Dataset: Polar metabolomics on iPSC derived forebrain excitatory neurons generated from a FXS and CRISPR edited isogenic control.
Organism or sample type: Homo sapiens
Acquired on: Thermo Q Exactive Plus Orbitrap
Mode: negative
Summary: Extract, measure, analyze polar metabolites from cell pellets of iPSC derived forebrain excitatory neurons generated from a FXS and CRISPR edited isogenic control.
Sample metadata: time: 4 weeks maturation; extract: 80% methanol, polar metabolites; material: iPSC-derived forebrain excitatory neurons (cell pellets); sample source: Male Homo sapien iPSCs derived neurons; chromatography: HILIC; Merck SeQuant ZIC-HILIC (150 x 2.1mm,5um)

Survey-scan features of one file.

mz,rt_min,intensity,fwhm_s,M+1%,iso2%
183.102,2.50,7.4e4,10,-,-
360.239,2.50,6.5e4,4,-,-
231.088,2.50,6.5e4,52,-,-
277.129,2.50,5.8e4,6,-,-
289.130,2.50,4.5e4,7,-,-
237.077,2.50,4.4e4,6,-,-
278.140,2.50,3.5e4,4,-,-
236.093,2.50,1.4e5,5,-,-
337.116,2.50,9.1e4,5,-,-
277.613,2.50,5.0e4,4,-,-
315.181,2.50,4.6e4,6,-,-
163.039,2.52,1.9e5,19,-,-
218.082,2.52,1.7e5,6,-,-
917.481,2.52,1.2e5,9,91,-
309.102,2.52,1.1e5,5,-,-
146.024,2.52,9.8e4,226,-,-
199.006,2.52,9.1e4,10,-,-
242.566,2.52,7.2e4,6,-,-
202.108,2.52,6.5e4,30,-,-
554.218,2.52,6.1e4,6,38,-
168.049,2.52,5.4e4,20,-,-
261.135,2.52,4.6e4,6,-,-
233.103,2.52,4.5e4,9,-,-
94.037,2.52,3.6e4,6,-,-
253.072,2.52,3.3e4,7,-,-
379.071,2.52,3.1e4,6,-,-
524.208,2.53,2.0e5,6,24,-
486.140,2.53,1.7e5,7,21,-
118.898,2.55,1.5e5,13,-,-
299.114,2.55,1.0e5,10,-,-
324.798,2.55,6.8e4,6,-,-
113.023,2.55,5.3e4,6,-,-
140.071,2.55,4.5e4,7,-,-
542.218,2.55,5.5e4,10,26,-
226.891,2.57,2.5e5,11,-,-
196.010,2.57,9.5e4,9,-,-
118.944,2.57,7.0e4,9,-,-
137.023,2.57,6.4e4,9,-,-
236.079,2.57,3.4e4,4,-,-
118.899,2.60,1.4e5,6,-,-
92.927,2.60,1.0e5,10,-,-
326.795,2.60,6.7e4,6,-,-
122.024,2.60,6.3e4,6,-,-
322.801,2.60,4.0e4,4,-,-
163.896,2.62,2.2e5,11,-,-
118.907,2.62,1.6e5,13,-,-
96.968,2.62,7.9e4,48,-,-
184.097,2.62,6.6e4,7,-,-
134.006,2.64,2.5e5,19,-,-
172.070,2.64,1.6e5,9,-,-
153.030,2.64,1.1e5,55,-,-
215.057,2.64,8.3e4,39,-,-
221.068,2.64,5.1e4,9,-,-
229.092,2.64,4.4e4,4,-,-
240.108,2.64,3.5e4,4,-,-
252.090,2.64,3.3e4,14,-,-
221.082,2.64,3.3e4,4,-,-
191.057,2.67,2.6e5,142,-,-
155.035,2.67,2.3e5,62,-,-
107.037,2.67,2.3e5,10,-,-
104.024,2.67,2.2e5,7,-,-
101.060,2.67,2.0e5,278,-,-
140.045,2.67,1.7e5,71,-,-
193.072,2.67,1.7e5,10,-,-
203.057,2.67,1.6e5,7,-,-
201.089,2.67,1.5e5,39,-,-
137.046,2.67,1.5e5,75,-,-
158.054,2.67,1.4e5,12,-,-
115.029,2.67,1.4e5,38,-,-
135.039,2.67,1.3e5,42,-,-
144.019,2.67,1.3e5,27,-,-
118.004,2.67,1.3e5,38,-,-
212.057,2.67,1.3e5,7,-,-
217.073,2.67,1.2e5,36,-,-
154.061,2.67,1.2e5,20,-,-
123.066,2.67,1.1e5,6,-,-
180.077,2.67,1.1e5,53,-,-
146.046,2.67,1.1e5,39,-,-
149.082,2.67,1.1e5,63,-,-
207.088,2.67,1.1e5,30,-,-
189.041,2.67,1.0e5,140,-,-
153.041,2.67,1.0e5,12,-,-
168.041,2.67,1.0e5,9,-,-
267.100,2.67,9.2e4,39,-,-
214.109,2.67,9.2e4,49,-,-
231.100,2.67,8.8e4,5,-,-
192.077,2.67,8.7e4,22,-,-
246.100,2.67,8.6e4,5,-,-
259.095,2.67,8.6e4,5,-,-
215.068,2.67,8.3e4,20,-,-
141.020,2.67,8.1e4,12,-,-
134.054,2.67,7.8e4,6,-,-
176.065,2.67,7.5e4,32,-,-
217.084,2.67,7.0e4,22,-,-
148.070,2.67,7.0e4,17,-,-
186.067,2.67,6.8e4,6,-,-
254.116,2.67,6.7e4,4,-,-
238.085,2.67,6.5e4,10,-,-
120.032,2.67,6.4e4,7,-,-
268.096,2.67,6.4e4,6,-,-
171.030,2.67,6.3e4,20,-,-
168.077,2.67,6.1e4,13,-,-
211.061,2.67,5.9e4,10,-,-
244.120,2.67,5.7e4,17,-,-
234.100,2.67,5.6e4,7,-,-
273.111,2.67,5.5e4,6,-,-
163.070,2.67,5.4e4,6,-,-
124.039,2.67,5.3e4,9,-,-
248.115,2.67,5.2e4,4,-,-
245.116,2.67,5.2e4,4,-,-
123.038,2.67,5.1e4,6,-,-
211.081,2.67,5.0e4,6,-,-
292.132,2.67,4.9e4,6,-,-
285.111,2.67,4.8e4,7,-,-
256.095,2.67,4.3e4,7,-,-
271.131,2.67,4.2e4,9,-,-
305.127,2.67,4.1e4,9,-,-
163.050,2.67,4.0e4,12,-,-
232.120,2.67,4.0e4,4,-,-
283.096,2.67,4.0e4,7,-,-
150.001,2.69,6.2e4,9,-,-
80.915,2.69,5.0e4,9,-,-
265.011,2.69,4.2e4,9,-,-
184.097,2.72,9.3e4,29,-,-
220.101,2.72,4.1e4,3,-,-
155.070,2.74,5.7e4,7,-,-
134.894,2.74,5.6e4,12,-,-
131.070,2.74,5.5e4,19,-,-
78.958,2.74,5.1e4,10,-,-
160.087,2.74,4.5e4,7,-,-
245.103,2.74,3.9e4,51,-,-
151.070,2.76,7.0e4,16,-,-
192.066,2.76,6.4e4,43,-,-
104.974,2.79,1.1e5,13,-,-
73.016,2.79,7.4e4,10,-,-
795.560,2.79,6.7e4,17,-,-
76.987,2.79,5.2e4,7,-,-
72.008,2.79,5.0e4,10,-,-
846.587,2.79,4.0e4,9,-,-
106.971,2.79,3.9e4,7,-,-
399.127,2.79,1.0e5,20,15,-
371.060,2.81,5.1e4,14,-,-
185.118,2.81,4.0e4,6,-,-
336.132,2.82,3.7e4,23,-,-
135.049,2.84,5.4e4,6,-,-
139.006,2.86,6.0e4,7,-,-
71.012,2.86,5.7e4,16,-,-
190.081,2.86,5.3e4,10,-,-
175.025,2.86,4.4e4,10,-,-
176.057,2.88,1.4e5,52,-,-
219.088,2.88,8.9e4,26,-,-
170.071,2.88,7.1e4,22,-,-
176.093,2.88,6.5e4,20,-,-
121.003,2.88,6.3e4,9,-,-
241.120,2.88,5.9e4,40,-,-
215.105,2.88,5.9e4,16,-,-
180.041,2.88,5.7e4,13,-,-
107.060,2.88,5.5e4,33,-,-
217.108,2.88,5.2e4,13,-,-
103.029,2.88,5.1e4,26,-,-
163.050,2.88,4.2e4,9,-,-
245.079,2.88,3.8e4,6,-,-
158.035,2.91,1.9e5,169,-,-
197.083,2.91,1.2e5,33,-,-
218.104,2.91,1.2e5,76,-,-
189.089,2.91,8.8e4,35,-,-
211.097,2.91,7.0e4,130,-,-
197.057,2.91,7.0e4,28,-,-
164.057,2.91,6.2e4,17,-,-
109.051,2.91,6.2e4,22,-,-
174.030,2.91,5.9e4,20,-,-
119.048,2.91,5.6e4,10,-,-
141.020,2.91,5.6e4,13,-,-
134.059,2.91,5.5e4,12,-,-
124.059,2.91,4.7e4,13,-,-
214.092,2.91,4.4e4,13,-,-
126.055,2.91,3.9e4,6,-,-
233.940,2.93,2.7e5,16,3,64
79.029,2.93,1.1e5,78,-,-
187.081,2.93,9.9e4,35,-,-
178.073,2.93,8.6e4,29,-,-
126.019,2.93,7.3e4,48,-,-
149.071,2.93,6.7e4,19,-,-
123.038,2.93,6.5e4,10,-,-
192.088,2.93,6.3e4,25,-,-
93.027,2.93,5.5e4,16,-,-
152.082,2.93,4.8e4,17,-,-
94.040,2.96,1.2e5,42,-,-
84.019,2.96,1.0e5,10,-,-
123.030,2.96,9.1e4,33,-,-
100.003,2.96,9.1e4,43,-,-
76.987,2.96,6.1e4,6,-,-
139.014,2.96,5.7e4,14,-,-
148.070,2.96,5.5e4,25,-,-
175.098,2.96,3.9e4,9,-,-
188.046,2.96,3.8e4,10,-,-
192.041,2.96,3.8e4,7,-,-
115.039,2.98,2.3e5,25,-,-
212.057,2.98,1.1e5,40,-,-
100.998,2.98,1.0e5,42,-,-
